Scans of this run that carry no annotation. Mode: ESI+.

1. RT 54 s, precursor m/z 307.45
307.45 100
307.43 50
289.43 37
235.34 26
253.37 23
271.40 23
194.27 21
193.29 18
152.22 18
135.18 18
244.20 13
307.47 13
221.31 12
290.41 11

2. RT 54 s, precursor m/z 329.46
329.46 100
99.08 16
283.41 14
283.37 9
314.42 7
239.34 6
268.37 6
296.39 6
265.13 6
197.29 6
269.38 5
173.54 5
209.09 4
270.39 4

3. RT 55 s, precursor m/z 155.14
114.08 100
73.01 92
91.04 77
132.11 56
109.07 19
114.20 13
155.14 11
155.31 7
67.12 7
95.14 5
155.22 5
81.15 5
155.19 5
95.11 4

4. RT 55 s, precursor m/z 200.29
200.34 100
132.10 68
200.33 51
138.19 33
116.09 28
160.13 28
200.29 25
182.30 23
126.18 22
98.16 21
158.24 18
200.40 17
115.09 16
140.21 16

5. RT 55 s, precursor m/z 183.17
114.08 100
132.11 54
73.01 21
160.13 21
57.00 13
142.10 13
119.09 11
123.20 11
91.04 10
155.14 9
95.18 5
183.28 4
142.12 4
146.13 3

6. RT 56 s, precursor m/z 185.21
85.04 100
103.07 21
144.14 13
97.16 12
118.10 11
125.18 10
117.09 8
126.11 7
144.21 7
84.13 7
111.15 7
121.10 7
149.24 6
79.13 6

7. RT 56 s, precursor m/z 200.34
132.10 100
200.34 51
116.09 44
160.13 29
150.13 18
114.08 16
200.33 14
138.19 11
200.40 10
115.09 9
158.24 8
140.21 8
200.29 8
98.16 8

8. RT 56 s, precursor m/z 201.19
132.11 100
150.13 60
178.16 22
160.13 21
201.32 20
123.20 19
116.09 18
186.28 16
151.23 15
95.18 15
81.15 12
114.08 11
173.17 10
201.35 10

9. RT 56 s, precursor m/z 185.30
85.04 100
103.07 21
125.18 13
144.14 11
118.10 11
97.16 10
117.09 9
121.10 8
149.24 7
126.11 7
107.19 6
93.16 6
111.15 6
79.13 6

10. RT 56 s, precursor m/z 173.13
150.09 100
90.99 87
132.10 67
99.08 36
115.09 30
132.06 28
114.08 28
173.17 27
150.13 23
55.99 22
73.01 17
85.15 16
122.14 15
91.04 15

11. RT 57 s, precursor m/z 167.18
85.04 100
103.07 25
167.27 12
107.19 11
139.21 10
167.24 9
57.02 8
121.10 8
79.13 8
149.24 7
93.16 7
57.09 7
121.22 5
109.17 5

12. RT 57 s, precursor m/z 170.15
115.09 100
128.20 56
129.08 53
111.15 49
83.13 44
55.99 38
97.06 26
170.26 25
84.13 21
82.15 20
110.17 19
55.11 16
147.11 14
170.29 12

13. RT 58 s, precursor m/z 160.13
132.10 100
150.13 48
114.08 47
73.01 32
91.04 23
57.00 19
116.09 9
160.26 8
74.13 8
60.10 8
160.23 7
155.14 7
142.23 5
160.13 5

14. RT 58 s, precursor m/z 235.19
194.12 100
114.08 49
171.08 34
189.11 32
212.15 25
132.10 11
235.37 6
235.40 6
73.01 6
173.54 4

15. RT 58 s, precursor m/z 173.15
90.99 100
132.11 94
150.09 82
114.08 63
132.06 60
73.01 40
55.99 38
115.09 37
91.04 33
99.08 30
150.13 24
155.14 20
67.12 19
85.15 18

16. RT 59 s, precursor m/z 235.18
212.15 100
189.11 61
194.12 52
114.08 39
132.10 22
235.40 10
235.19 9
171.08 8
73.01 7
173.54 7
207.14 6
235.37 6
175.29 6
91.04 5

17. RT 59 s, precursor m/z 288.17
209.09 100
265.14 49
227.12 45
237.11 36
191.06 17
247.11 14
181.07 12
239.40 11
255.14 9
173.55 9
188.10 9
206.09 8
229.17 8
219.08 7

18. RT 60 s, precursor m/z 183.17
114.08 100
132.10 52
73.01 20
160.13 20
142.10 13
57.00 12
91.04 12
155.14 6
123.20 6
119.09 5
95.18 3

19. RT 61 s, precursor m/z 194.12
194.30 100
194.31 82
112.08 78
135.18 41
132.20 40
194.27 37
131.20 27
71.01 26
130.11 17
57.09 16
171.08 15
194.32 15
71.12 14
138.20 13

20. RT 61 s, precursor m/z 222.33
222.33 100
222.35 55
164.23 48
222.37 40
222.38 36
112.08 34
190.30 22
88.16 20
140.10 19
222.34 18
74.13 18
58.12 17
132.20 15
178.30 14

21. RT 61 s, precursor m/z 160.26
132.10 100
84.13 87
160.26 86
74.13 70
114.08 62
86.15 61
72.12 41
150.13 40
101.16 38
73.01 37
59.11 37
56.11 35
100.17 35
82.15 34

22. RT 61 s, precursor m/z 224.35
114.08 100
142.10 53
224.35 51
93.16 25
160.13 22
132.10 17
165.22 17
57.00 9
121.18 9
224.39 8
79.13 8
224.31 7
98.07 7
58.12 5

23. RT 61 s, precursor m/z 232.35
232.35 100
84.13 56
126.18 54
214.32 47
83.13 32
232.36 30
111.15 29
177.15 25
95.14 24
58.12 22
150.09 21
168.12 20
200.29 19
128.20 19

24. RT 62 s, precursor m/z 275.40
275.40 100
260.36 19
200.28 14
275.43 7
229.31 5
167.25 4
227.33 4
213.30 3
138.19 3
211.28 3
201.29 2
194.12 2
228.30 2
126.18 2

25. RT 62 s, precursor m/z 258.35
258.35 100
244.35 93
184.27 77
213.30 31
185.28 22
223.33 15
212.29 12
258.39 12
163.25 7
199.31 7
151.24 6
258.43 6
170.25 6
183.26 6

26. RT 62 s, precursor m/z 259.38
259.39 100
184.27 28
244.35 27
213.30 11
185.28 5
223.33 5
212.29 4
163.25 2
151.24 2
170.25 2
208.29 2
199.31 2
183.26 2
241.36 1

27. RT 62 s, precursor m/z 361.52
270.38 100
329.46 45
269.38 45
297.40 31
347.48 30
245.35 17
316.44 16
298.41 12
271.39 11
294.41 11
288.41 10
330.46 10
332.48 9
244.35 9

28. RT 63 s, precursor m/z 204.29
138.19 100
126.18 52
144.21 42
84.13 39
96.14 19
98.16 15
168.23 10
186.26 9
97.12 7
109.14 7
60.10 6
204.29 5
81.11 5
204.33 5

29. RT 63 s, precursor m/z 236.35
138.19 100
126.18 60
144.21 35
84.13 34
204.29 20
186.26 20
168.23 17
236.36 17
98.16 13
96.14 12
97.12 7
236.33 6
60.10 6
236.40 5

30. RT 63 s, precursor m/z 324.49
324.49 100
146.23 61
292.43 61
306.46 58
130.22 55
74.13 31
160.26 26
85.11 25
274.40 21
87.13 20
98.16 15
324.47 14
324.50 14
116.19 13

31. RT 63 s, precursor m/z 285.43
285.43 100
197.29 18
270.39 18
239.34 14
252.36 12
225.35 11
239.38 10
224.34 9
226.35 6
195.31 2
253.37 2
138.19 2
193.29 2
285.39 2

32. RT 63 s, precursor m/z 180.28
180.28 100
180.27 23
107.18 22
121.21 8
120.20 5
110.14 4
57.02 3
148.22 2
180.32 2
153.19 2
137.22 1
180.24 1
162.25 1

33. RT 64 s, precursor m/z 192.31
74.13 100
99.14 56
118.20 53
192.31 51
160.26 39
192.29 27
192.33 23
71.12 22
60.10 22
84.13 19
128.15 18
98.16 17
97.16 11
86.15 11

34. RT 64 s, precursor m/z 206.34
206.32 100
98.16 77
206.34 73
174.29 70
88.16 37
142.23 34
74.13 34
116.19 28
75.12 24
112.19 21
84.16 20
84.13 17
73.14 15
118.20 15

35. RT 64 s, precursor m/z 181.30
123.20 100
181.29 77
163.25 59
117.09 43
181.28 41
112.08 31
59.11 27
181.30 24
108.18 14
99.06 12
140.13 12
93.16 10
153.22 10
57.99 9

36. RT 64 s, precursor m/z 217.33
130.22 100
60.10 35
70.13 33
217.33 29
177.15 24
217.35 16
115.09 15
55.11 12
84.13 11
138.19 9
97.20 9
121.22 9
111.15 9
83.13 8

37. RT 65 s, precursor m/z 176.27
84.13 100
116.19 44
144.21 28
56.11 22
176.27 9
159.22 7
158.24 5
176.28 4
74.13 4
144.24 3
98.16 3

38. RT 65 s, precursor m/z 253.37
198.28 100
195.31 36
236.36 14
91.12 11
173.54 11
127.16 10
87.13 9
58.12 8
222.30 8
194.31 7
70.13 7
208.34 7
236.32 7
141.19 7

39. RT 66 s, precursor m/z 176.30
84.13 100
116.19 43
144.21 26
56.11 20
144.24 10
176.27 8
176.28 7
74.13 6
159.22 6
158.24 5
82.15 4
98.16 3

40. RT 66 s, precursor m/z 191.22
65.10 100
93.13 36
99.10 35
129.14 28
191.22 15
73.06 6
111.15 5
63.09 5
83.13 5
191.31 4
106.07 4
191.27 3
85.11 3

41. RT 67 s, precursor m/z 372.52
141.16 100
75.12 71
85.11 39
155.19 38
111.15 21
129.18 19
83.13 18
87.13 15
177.25 14
173.22 14
127.16 13
159.19 13
99.14 13
97.12 12

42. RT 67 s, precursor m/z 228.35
228.35 100
168.27 77
122.22 48
228.39 27
150.24 22
80.13 21
126.18 19
88.13 14
95.18 14
228.31 12
228.46 12
210.32 12
228.33 10
182.30 9

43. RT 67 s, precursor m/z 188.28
85.11 100
111.15 75
128.20 56
60.10 51
83.13 51
72.12 33
146.23 25
84.13 25
129.18 24
86.15 22
55.11 21
188.31 18
170.25 18
110.17 18

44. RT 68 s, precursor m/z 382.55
138.19 100
204.29 87
186.26 61
126.18 44
144.21 41
168.23 30
98.16 9
205.29 9
84.13 9
190.30 8
382.59 7
332.46 7
96.14 6
139.20 6

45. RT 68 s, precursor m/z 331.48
331.48 100
316.44 25
256.36 17
257.37 14
129.23 11
149.21 7
331.53 6
285.39 6
84.16 4
173.54 4
249.15 3
209.30 3
99.08 3
272.41 3

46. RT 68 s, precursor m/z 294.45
294.46 100
262.39 67
294.42 40
294.45 35
84.16 33
244.36 25
212.15 20
276.42 15
128.20 14
111.15 11
134.19 10
226.33 9
212.30 8
70.13 8

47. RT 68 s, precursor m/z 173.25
173.25 100
132.10 21
150.09 15
114.08 14
150.13 13
90.99 12
86.18 9
73.01 9
173.17 8
173.54 8
67.12 6
85.11 6
71.12 5
127.20 5

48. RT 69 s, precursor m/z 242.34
132.10 100
160.13 99
116.09 52
178.16 32
242.34 20
150.13 20
242.38 18
242.41 12
134.12 7
201.27 5
162.22 5
114.08 4
242.35 4

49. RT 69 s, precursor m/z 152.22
152.22 100
152.26 64
88.09 59
134.23 54
99.61 50
110.17 41
79.10 36
76.59 36
88.11 36
67.58 28
124.20 28
90.15 24
89.15 17
97.11 15

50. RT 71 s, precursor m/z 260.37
260.37 100
214.32 33
152.22 26
182.26 16
154.24 14
224.31 14
160.26 9
164.23 8
186.26 8
200.29 8
122.18 7
136.21 7
212.30 5
124.20 5

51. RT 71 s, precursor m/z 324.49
292.43 100
130.22 65
324.49 63
324.50 39
87.13 20
146.23 15
324.47 15
260.37 13
274.40 12
98.16 12
74.13 11
84.13 10
293.43 9
324.54 9

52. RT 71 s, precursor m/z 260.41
260.37 100
214.32 32
152.22 27
182.26 15
154.24 13
224.31 13
160.26 9
164.23 8
200.29 8
136.21 7
186.26 7
122.18 7
124.20 5
94.16 5

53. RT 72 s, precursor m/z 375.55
332.48 100
317.44 48
138.19 34
311.43 28
361.51 28
257.36 26
343.49 26
245.35 26
316.44 24
173.55 23
284.41 20
173.54 17
312.44 16
333.49 14

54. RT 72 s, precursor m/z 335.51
335.58 100
335.51 82
162.27 80
335.49 45
304.48 45
335.46 36
173.54 23
303.46 21
194.27 19
134.19 15
304.44 15
214.32 13
144.24 12
226.33 12

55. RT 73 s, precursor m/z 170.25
83.13 100
84.13 81
128.20 78
111.15 67
115.09 61
110.17 44
170.29 41
55.11 29
170.32 29
170.25 27
82.15 26
86.15 23
129.08 21
60.10 19

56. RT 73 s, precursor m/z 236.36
236.36 100
236.40 67
236.33 12
201.27 10
236.38 9
218.33 8
236.43 8
126.18 7
138.19 7
204.29 6
177.15 5
208.22 5
83.13 4
190.19 4

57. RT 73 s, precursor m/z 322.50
322.48 100
322.51 55
322.52 35
290.45 26
70.13 19
322.45 16
305.42 13
162.27 11
282.37 11
85.11 9
175.29 9
87.13 7
83.13 6
114.20 6

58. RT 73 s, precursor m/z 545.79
286.43 100
260.37 34
287.43 23
173.54 10
173.55 5
261.38 4

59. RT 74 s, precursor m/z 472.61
439.52 100
393.47 85
173.54 78
127.16 67
85.11 59
439.55 56
169.22 54
421.50 50
155.19 50
411.50 48
457.55 47
146.85 46
441.62 45
235.31 40

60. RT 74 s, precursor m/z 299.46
299.46 100
252.36 24
225.35 17
224.34 17
253.37 15
284.42 11
239.38 11
173.54 4
193.29 3
299.50 3
299.42 3
231.34 3
138.19 2
138.23 2

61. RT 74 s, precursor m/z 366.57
366.58 100
174.29 59
366.55 56
88.16 51
366.52 46
112.19 40
188.31 39
132.23 24
179.21 19
85.11 18
173.55 18
83.13 17
99.14 17
113.17 16

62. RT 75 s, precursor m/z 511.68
511.68 100
493.65 39
287.40 29
494.66 16
199.26 14
233.31 14
215.28 13
217.29 12
131.16 11
475.63 10
83.13 10
261.36 10
243.33 10
165.25 10

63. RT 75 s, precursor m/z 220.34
220.35 100
188.28 34
110.17 22
128.20 21
220.31 18
146.23 18
60.10 16
86.15 13
84.13 12
220.37 11
170.25 11
83.13 10
111.15 8
85.11 8

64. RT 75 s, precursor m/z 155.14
73.01 100
114.08 99
91.04 83
132.11 62
109.07 15
114.20 10
95.14 8
155.14 7
155.31 6
67.12 5
127.20 5
155.19 4
109.17 4
155.22 4

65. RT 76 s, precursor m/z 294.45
294.46 100
262.39 41
294.42 37
294.50 23
294.45 17
244.36 17
144.21 13
294.36 13
212.15 13
120.20 8
132.10 7
276.42 7
173.54 6
126.18 6

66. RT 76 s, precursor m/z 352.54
174.29 100
352.53 54
352.55 53
98.16 32
118.20 27
74.13 26
160.26 25
142.23 24
88.16 21
116.19 16
132.23 13
352.49 13
320.49 13
335.46 12

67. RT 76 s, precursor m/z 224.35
114.08 100
160.13 60
132.11 56
142.10 37
224.35 32
224.39 22
93.16 12
73.01 11
57.00 9
165.22 7
155.14 7
91.04 7
156.13 6
183.17 6

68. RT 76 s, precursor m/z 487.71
487.71 100
173.54 19
327.58 13
453.55 10
435.53 7
127.16 6
471.58 5
407.50 5
453.59 5
409.61 4
435.56 4
487.68 4
292.52 4
70.13 4

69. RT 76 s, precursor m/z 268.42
159.18 100
107.18 72
252.41 65
142.26 58
89.15 55
210.32 44
126.18 39
220.32 38
253.37 34
252.37 33
229.17 32
188.10 31
168.23 30
253.36 30

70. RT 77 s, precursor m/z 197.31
165.23 100
114.08 86
197.29 73
197.36 54
73.01 49
132.10 49
197.32 48
197.31 42
91.04 40
137.23 37
179.28 36
123.20 33
95.18 29
81.15 26

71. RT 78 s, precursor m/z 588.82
588.82 100
293.40 81
173.54 31
294.41 14
570.79 12
571.80 11
361.52 10
204.33 9
343.49 8
233.32 7
204.29 7
138.19 7
246.34 6
126.18 5

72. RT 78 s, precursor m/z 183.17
114.08 100
132.11 56
73.01 22
160.13 21
57.00 13
142.10 12
91.04 11
155.14 8
123.20 7
119.09 7
95.18 4

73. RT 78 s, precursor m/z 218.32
218.33 100
138.19 66
177.15 62
115.09 32
126.18 21
218.37 15
96.14 15
84.13 14
97.06 11
98.16 11
218.30 10
168.23 10
151.23 10
111.15 8

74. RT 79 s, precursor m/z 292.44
292.44 100
292.48 25
292.41 18
192.33 8
260.41 4
275.37 4
114.17 3
269.16 3
274.41 3
111.15 3
98.16 3
173.55 3
95.14 3
275.41 2

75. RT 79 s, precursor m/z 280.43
280.43 100
280.47 43
280.37 14
280.39 13
248.36 6
263.40 5
173.54 5
120.20 5
220.28 5
234.38 4
194.12 3
262.40 3
245.37 3
230.33 3

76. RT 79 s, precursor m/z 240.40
240.40 100
240.43 12
240.36 11
222.37 7
87.13 7
240.37 6
130.11 5
158.13 5
99.14 4
159.22 4
180.32 4
114.10 3
223.33 3
222.33 3

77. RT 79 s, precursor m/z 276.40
276.43 100
276.40 91
212.15 38
276.42 23
194.12 15
189.11 15
138.19 12
254.13 12
159.27 10
276.47 10
114.08 9
132.10 7
192.07 7
97.16 5

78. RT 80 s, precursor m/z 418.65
418.65 100
201.31 15
149.17 12
401.61 10
418.58 8
129.18 7
71.16 7
111.15 6
418.61 5
98.16 4
85.19 4
164.27 4
147.21 3
418.68 3

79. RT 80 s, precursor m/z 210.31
210.31 100
210.36 58
195.27 32
210.32 15
146.17 12
126.19 9
192.29 6
154.21 5
57.10 4
210.33 4
136.18 4
164.20 4
164.27 4
210.28 3

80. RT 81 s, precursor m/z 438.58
173.54 100
407.57 52
275.40 43
293.42 42
438.61 42
421.54 41
146.26 37
438.58 32
126.18 31
438.65 30
221.30 30
138.19 27
375.49 26
144.21 25

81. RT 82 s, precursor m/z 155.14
114.08 100
73.01 94
91.04 81
132.10 59
109.07 17
114.20 13
155.14 8
95.14 6
81.15 5
95.11 5
155.31 4
95.18 4
67.12 4
71.12 3

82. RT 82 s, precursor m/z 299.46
226.32 100
286.40 68
173.54 53
223.33 48
213.30 39
83.13 37
202.31 37
238.14 33
111.15 29
208.29 27
251.36 27
237.11 27
227.33 23
70.13 22

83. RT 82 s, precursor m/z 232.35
126.18 100
232.36 97
84.13 90
154.20 29
98.16 26
140.21 23
83.13 17
232.38 17
232.35 16
111.15 15
196.25 15
168.12 14
138.19 13
232.34 13

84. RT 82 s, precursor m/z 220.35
220.35 100
220.36 29
120.18 25
128.20 12
174.30 12
220.31 9
220.39 8
112.19 8
80.11 7
188.28 7
88.16 7
202.32 7
170.25 7
156.26 5

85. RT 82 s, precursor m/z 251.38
251.35 100
251.38 40
251.39 29
161.27 28
123.20 25
101.16 18
233.32 17
59.11 16
189.29 13
251.42 7
188.10 6
233.36 5
215.29 4
191.30 4

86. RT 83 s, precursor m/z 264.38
264.42 100
264.38 90
126.18 74
84.13 40
264.46 17
232.35 13
154.20 9
246.36 8
196.25 8
232.31 7
83.13 7
111.15 6
128.20 6
214.32 6

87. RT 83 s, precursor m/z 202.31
202.29 100
99.14 81
83.13 67
125.18 61
202.32 61
142.23 54
97.16 47
202.34 46
111.15 45
100.17 36
202.31 32
98.16 32
60.10 30
128.20 30

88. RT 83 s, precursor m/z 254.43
238.38 100
215.30 98
124.20 36
158.24 34
156.26 30
196.29 25
196.33 23
95.18 21
188.10 19
99.14 19
182.30 18
98.19 17
178.26 17
197.29 16

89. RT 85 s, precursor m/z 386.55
155.19 100
173.22 41
85.11 18
113.14 16
131.16 12
173.54 11
111.15 11
127.16 10
129.18 10
83.13 10
191.24 10
99.14 10
386.55 8
87.13 7

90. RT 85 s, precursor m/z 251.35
251.35 100
161.27 28
251.38 25
251.39 21
233.32 20
189.29 17
123.20 15
101.16 11
59.11 11
251.42 4
215.29 4
188.10 4
233.36 4
146.24 3

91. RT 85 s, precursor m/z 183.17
114.08 100
132.11 58
73.01 23
160.13 20
57.00 15
91.04 12
142.10 9
123.20 8
155.14 7
119.09 6
183.33 4
95.18 3

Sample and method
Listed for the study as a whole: Synechococcus, environmental samples
Instrument: Orbitrap ID-X
This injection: method: Orbitrap ID-X, positive mode, MS2; material: marine dissolved organic matter; extract: PPL solid-phase extraction
Data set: DOM Interlab-LCMS 2021 - lab13
